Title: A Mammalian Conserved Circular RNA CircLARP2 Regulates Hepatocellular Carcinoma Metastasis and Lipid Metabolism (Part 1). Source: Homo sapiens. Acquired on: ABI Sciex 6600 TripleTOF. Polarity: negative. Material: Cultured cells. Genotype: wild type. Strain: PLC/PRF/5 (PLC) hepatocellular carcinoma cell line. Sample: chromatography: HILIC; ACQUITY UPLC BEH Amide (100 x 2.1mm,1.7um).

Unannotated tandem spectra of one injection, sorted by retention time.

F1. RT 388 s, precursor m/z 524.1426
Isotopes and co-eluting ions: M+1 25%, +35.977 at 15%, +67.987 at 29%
(118.048,0.25),
(154.060,0.50),
(154.069,0.25),
(176.043,0.25),
(182.012,1.00),
(214.048,0.75),
(272.006,0.25),
(309.105,0.25),
(309.132,0.25),
(369.175,0.25)

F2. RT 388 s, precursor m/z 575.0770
(182.013,0.20),
(214.046,0.80),
(230.983,0.20),
(338.018,0.20),
(338.136,0.20),
(360.018,0.60),
(360.029,1.00)

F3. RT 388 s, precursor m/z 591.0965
(117.022,1.00),
(214.052,1.00),
(338.012,0.50),
(354.060,1.00),
(360.029,0.50),
(547.250,0.50)

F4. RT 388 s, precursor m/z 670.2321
(134.049,0.07),
(212.104,0.07),
(214.046,0.16),
(295.133,0.07),
(415.172,0.10),
(415.192,0.13),
(433.189,1.00),
(434.195,0.13),
(634.068,0.10),
(670.238,0.10)

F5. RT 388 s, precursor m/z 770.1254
(214.048,0.43),
(415.181,0.28),
(433.198,1.00),
(451.063,0.14),
(451.075,0.28),
(526.924,0.14),
(587.984,0.14),
(634.068,0.28),
(649.051,0.28),
(710.102,0.28)

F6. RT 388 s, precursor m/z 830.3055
(214.040,0.50),
(349.144,0.50),
(433.171,0.50),
(451.078,1.00),
(552.016,0.50),
(593.035,0.50),
(593.247,1.00),
(593.264,1.00),
(615.081,0.50),
(830.301,1.00)

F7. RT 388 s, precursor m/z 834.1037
(214.042,0.11),
(360.021,0.34),
(451.084,0.23),
(597.069,1.00),
(657.030,0.11),
(678.038,0.11),
(714.132,0.11),
(771.943,0.11),
(774.079,0.11),
(834.095,0.56)

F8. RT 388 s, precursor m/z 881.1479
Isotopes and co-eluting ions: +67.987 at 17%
(214.048,0.50),
(391.026,0.50),
(391.098,1.00),
(408.144,0.50),
(451.093,1.00),
(597.052,0.50),
(628.123,0.50),
(657.066,0.50),
(688.101,0.50),
(820.053,0.50)

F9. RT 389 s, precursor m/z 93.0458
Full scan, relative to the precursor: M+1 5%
(40.020,1.00)

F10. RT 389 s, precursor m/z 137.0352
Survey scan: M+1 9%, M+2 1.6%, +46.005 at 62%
(73.029,1.00)

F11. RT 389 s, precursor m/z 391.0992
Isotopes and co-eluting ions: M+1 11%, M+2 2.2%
(78.961,0.08),
(140.014,0.21),
(152.996,0.11),
(154.060,0.69),
(214.048,1.00)

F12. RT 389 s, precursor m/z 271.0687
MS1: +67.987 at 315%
(78.956,1.00),
(87.061,0.50),
(96.962,0.25),
(116.076,0.25),
(152.993,0.25),
(171.001,0.75),
(188.944,0.25)
